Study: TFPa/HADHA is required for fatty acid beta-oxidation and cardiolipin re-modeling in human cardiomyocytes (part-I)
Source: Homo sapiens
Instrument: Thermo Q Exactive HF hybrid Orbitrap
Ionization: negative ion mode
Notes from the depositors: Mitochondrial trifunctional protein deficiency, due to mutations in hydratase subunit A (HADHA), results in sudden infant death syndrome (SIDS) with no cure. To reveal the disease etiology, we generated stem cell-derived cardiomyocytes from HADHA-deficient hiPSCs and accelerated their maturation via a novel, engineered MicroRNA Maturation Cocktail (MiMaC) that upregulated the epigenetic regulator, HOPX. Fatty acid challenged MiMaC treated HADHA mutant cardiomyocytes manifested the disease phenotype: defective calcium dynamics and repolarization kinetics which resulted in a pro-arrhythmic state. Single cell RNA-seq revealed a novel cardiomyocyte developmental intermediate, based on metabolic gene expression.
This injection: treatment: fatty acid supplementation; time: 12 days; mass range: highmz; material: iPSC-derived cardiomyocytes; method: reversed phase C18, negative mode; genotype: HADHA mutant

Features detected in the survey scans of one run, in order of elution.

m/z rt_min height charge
1617.9247 8.43 3.2e4 -
1424.1737 8.43 1.7e5 1
1549.9475 8.43 1.6e5 -
1423.7579 8.43 1.3e5 -
1635.9641 8.43 1.2e5 -
1612.9312 8.43 8.3e4 1
1524.8939 8.43 7.6e4 -
1576.9445 8.43 5.5e4 -
1451.1527 8.44 1.2e5 -
1570.9400 8.44 7.5e4 -
1623.9480 8.44 4.5e4 -
1616.9344 8.45 4.8e4 -
1637.9623 8.45 4.5e4 -
1489.9341 8.46 1.1e5 -
1456.4515 8.46 1.4e5 1
1629.9451 8.46 1.4e5 1
1569.9381 8.46 1.2e5 -
1472.4635 8.46 1.1e5 -
1636.9620 8.46 1.1e5 -
1462.4597 8.46 7.5e4 -
1385.9505 8.46 7.4e4 -
1451.3213 8.46 1.2e5 2
1567.9367 8.46 9.3e4 -
1552.9187 8.47 1.4e5 -
1386.9493 8.47 3.9e4 -
1533.9711 8.48 9.2e4 -
1471.4519 8.48 7.9e4 -
1407.9288 8.48 7.1e4 -
1616.9348 8.48 6.0e4 -
1406.9185 8.48 4.8e4 -
1449.6447 8.49 1.5e5 -
1482.4643 8.50 1.8e5 1
1532.9598 8.51 1.2e5 -
1434.9608 8.51 1.2e5 1
1461.4719 8.51 1.1e5 2
1622.9545 8.53 1.1e5 -
1630.9541 8.53 1.0e5 -
1615.9461 8.53 7.9e4 1
1572.8955 8.53 5.9e4 -
1532.9242 8.53 1.0e5 -
1569.9384 8.53 8.4e4 1
1481.9715 8.53 8.2e4 -
1597.9810 8.53 7.5e4 -
1222.9065 8.53 2.9e4 -
1536.9550 8.54 1.0e5 -
1613.9319 8.54 2.4e4 -
1482.9607 8.54 1.5e5 1
1621.9558 8.54 1.0e5 -
1477.1759 8.54 9.7e4 -
1491.9494 8.54 7.0e4 -
1631.9525 8.54 6.7e4 -
1611.9232 8.54 5.3e4 -
1591.9449 8.54 4.5e4 -
1542.9648 8.54 4.3e4 -
1419.9284 8.55 6.5e4 -
1623.9487 8.55 3.6e4 -
1575.9704 8.55 1.7e5 -
1477.2184 8.55 1.4e5 -
1635.9643 8.55 1.4e5 -
1522.9806 8.55 1.3e5 -
1413.9691 8.55 9.4e4 -
1533.9268 8.55 7.0e4 -
1577.9323 8.55 6.7e4 -
1475.7144 8.55 5.6e4 2
1476.2785 8.55 5.3e4 2
1617.9241 8.55 5.3e4 -
1571.8953 8.55 5.1e4 -
1371.9321 8.55 4.7e4 -
1485.4717 8.55 4.3e4 -
1495.4736 8.55 8.1e4 -
1598.9974 8.55 4.3e4 -
1656.9743 8.56 1.0e5 1
1496.4754 8.56 3.6e4 -
1223.9119 8.56 3.0e4 -
1565.9619 8.57 1.9e5 -
1412.9701 8.57 1.7e5 -
1475.7753 8.57 1.6e5 -
1560.9700 8.57 1.5e5 -
1661.9883 8.57 1.3e5 -
1638.9443 8.57 1.1e5 -
1513.9482 8.57 1.0e5 1
1567.9701 8.57 8.7e4 -
1562.9764 8.57 6.5e4 -
1595.9488 8.57 6.3e4 1
1578.9348 8.57 5.6e4 -
1640.9337 8.57 5.2e4 1
1679.9577 8.57 4.9e4 -
1537.9688 8.57 4.7e4 -
1591.9325 8.57 4.5e4 -
1516.9548 8.57 4.0e4 -
1659.9425 8.57 3.8e4 -
1593.9381 8.57 3.2e4 -
1475.6521 8.57 2.8e4 -
1321.9215 8.57 3.1e4 -
1482.0029 8.58 6.5e4 -
1658.9530 8.58 3.2e4 -
1599.9054 8.58 2.6e4 -
1483.9939 8.58 2.4e4 -
1724.9451 8.59 2.4e4 -
1634.9491 8.59 2.4e4 -
1587.9611 8.59 2.6e4 -
1561.9727 8.59 1.5e5 -
1639.9413 8.59 7.9e4 -
1625.0120 8.59 5.6e4 1
1482.9979 8.59 4.4e4 -
1372.9353 8.59 3.9e4 -
1667.9602 8.59 3.2e4 -
1715.9456 8.59 3.1e4 1
1498.2004 8.59 2.9e4 -
1686.9502 8.59 2.5e4 -
1670.9526 8.59 2.2e4 -
1519.9567 8.60 2.0e5 1
1431.9700 8.60 1.8e5 1
1566.9651 8.60 1.6e5 -
1584.9580 8.60 1.3e5 -
1640.9179 8.60 5.2e4 -
1663.9745 8.60 5.1e4 -
1730.9773 8.60 3.3e4 -
1723.9465 8.60 2.6e4 -
1614.8981 8.60 5.3e4 -
1594.9443 8.60 2.4e4 -
1624.0054 8.60 4.7e4 -
1612.9286 8.60 3.2e4 -
1597.9065 8.60 2.9e4 1
1680.9470 8.60 2.7e4 -
1713.9349 8.60 2.6e4 -
1746.9564 8.60 2.6e4 -
1683.9662 8.60 2.5e4 1
1743.9810 8.60 2.4e4 1
1719.9310 8.60 2.4e4 1
1457.9862 8.61 1.8e5 1
1662.9948 8.61 1.2e5 -
1647.9669 8.61 9.9e4 1
1559.9423 8.61 9.5e4 -
1637.9475 8.61 8.9e4 -
1601.9655 8.61 8.8e4 1
1655.9677 8.61 8.2e4 -
1515.9485 8.61 6.4e4 -
1664.9655 8.61 6.1e4 1
1642.9395 8.61 5.0e4 1
1685.9615 8.61 3.8e4 -
1677.9550 8.61 3.7e4 1
1568.9704 8.61 3.5e4 -
1729.9729 8.61 3.4e4 -
1632.9334 8.61 3.0e4 1
1722.9186 8.61 2.6e4 -
1669.9430 8.61 2.5e4 -
1544.9493 8.61 2.4e4 -
1538.9673 8.61 3.8e4 -
1563.9756 8.61 3.0e4 -
1737.9616 8.61 2.8e4 1
1660.9333 8.61 2.7e4 -
1517.9274 8.61 2.5e4 -
1741.9459 8.61 2.5e4 -
1660.9526 8.61 2.7e4 -
1611.9514 8.62 2.6e4 -
1549.9131 8.63 2.2e4 -
1347.9327 8.63 6.6e4 -
1546.3805 8.64 4.4e4 -
1537.3499 8.64 3.5e4 -
1560.3728 8.64 3.2e4 -
1543.3819 8.65 3.2e4 1
1538.3540 8.65 2.6e4 -
1561.3724 8.66 5.0e4 1
1407.9716 8.66 1.4e5 1
1548.9786 8.66 4.8e4 -
1534.3556 8.66 3.2e4 1
1430.9535 8.66 3.0e4 -
1547.3829 8.66 2.8e4 -
1604.9358 8.66 2.7e4 -
1565.3700 8.66 2.4e4 -
1369.9139 8.66 2.2e4 1
1467.0094 8.66 5.6e4 1
1348.9351 8.66 5.0e4 1
1690.9761 8.66 2.6e4 -
1395.9296 8.68 1.4e5 -
1486.9832 8.68 9.9e4 -
1586.9790 8.68 8.5e4 1
1687.9996 8.68 6.6e4 -
1455.9739 8.68 5.0e4 1
1674.9901 8.68 3.8e4 -
1628.9863 8.68 3.5e4 -
1624.9242 8.68 2.8e4 -
1779.9519 8.68 2.7e4 -
1606.0014 8.69 1.8e5 -
1608.9773 8.69 1.3e5 1
1545.9745 8.69 8.3e4 1
1600.9885 8.69 7.6e4 -
1409.9784 8.69 6.8e4 -
1591.9834 8.69 5.9e4 1
1443.9304 8.69 5.4e4 -
1682.9862 8.69 5.2e4 -
1666.9407 8.69 3.5e4 1
1481.9015 8.69 5.6e4 1
1501.7854 8.69 3.5e4 -
1488.9822 8.69 3.0e4 -
1396.9335 8.70 1.3e5 -
1689.0089 8.70 5.8e4 1
1444.9361 8.70 4.6e4 -
1503.2393 8.70 3.8e4 -
